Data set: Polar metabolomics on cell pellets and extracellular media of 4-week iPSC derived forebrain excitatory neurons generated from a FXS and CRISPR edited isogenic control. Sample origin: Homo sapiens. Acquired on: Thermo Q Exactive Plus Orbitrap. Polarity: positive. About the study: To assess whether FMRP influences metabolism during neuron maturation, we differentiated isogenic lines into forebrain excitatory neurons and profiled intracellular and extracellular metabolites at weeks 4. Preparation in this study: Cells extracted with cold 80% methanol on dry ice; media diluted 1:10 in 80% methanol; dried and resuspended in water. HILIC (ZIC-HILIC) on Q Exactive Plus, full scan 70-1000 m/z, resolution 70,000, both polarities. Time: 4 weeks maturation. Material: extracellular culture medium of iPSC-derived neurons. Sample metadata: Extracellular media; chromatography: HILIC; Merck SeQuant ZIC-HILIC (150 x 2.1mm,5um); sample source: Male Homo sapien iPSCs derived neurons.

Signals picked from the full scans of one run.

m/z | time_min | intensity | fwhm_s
135.055 | 1.79 | 5.1e4 | 11
178.072 | 1.79 | 4.7e4 | 10
146.071 | 1.79 | 4.3e4 | 20
179.126 | 1.81 | 1.1e5 | 54
296.052 | 1.81 | 5.6e4 | 53
85.051 | 1.81 | 4.2e4 | 7
89.060 | 1.81 | 3.6e4 | 9
96.056 | 1.84 | 2.4e5 | 122
112.059 | 1.84 | 6.1e4 | 87
133.061 | 1.84 | 6.0e4 | 36
194.093 | 1.86 | 9.0e4 | 14
234.135 | 1.86 | 6.6e4 | 62
202.109 | 1.89 | 1.6e5 | 122
369.428 | 1.89 | 5.6e4 | 27
760.197 | 1.93 | 4.2e5 | 9
612.163 | 1.93 | 3.6e5 | 11
761.198 | 1.93 | 3.3e5 | 9
998.289 | 1.93 | 2.8e5 | 10
762.198 | 1.93 | 2.7e5 | 9
613.163 | 1.93 | 2.6e5 | 10
429.089 | 1.93 | 1.7e5 | 7
86.248 | 1.93 | 1.1e5 | 9
94.472 | 1.93 | 8.1e4 | 7
113.046 | 1.93 | 7.9e4 | 90
154.072 | 1.93 | 7.2e4 | 104
593.158 | 1.93 | 7.1e4 | 6
463.131 | 1.96 | 5.6e5 | 10
355.070 | 1.96 | 5.1e5 | 10
297.082 | 1.96 | 5.1e5 | 10
686.179 | 1.96 | 5.0e5 | 10
519.139 | 1.96 | 3.5e5 | 10
322.078 | 1.96 | 3.4e5 | 11
248.059 | 1.96 | 3.0e5 | 10
114.074 | 1.96 | 2.8e5 | 11
190.071 | 1.96 | 2.8e5 | 10
308.026 | 1.96 | 2.3e5 | 11
281.051 | 1.96 | 1.9e5 | 11
614.159 | 1.96 | 1.7e5 | 9
382.044 | 1.96 | 1.4e5 | 13
389.112 | 1.96 | 1.4e5 | 7
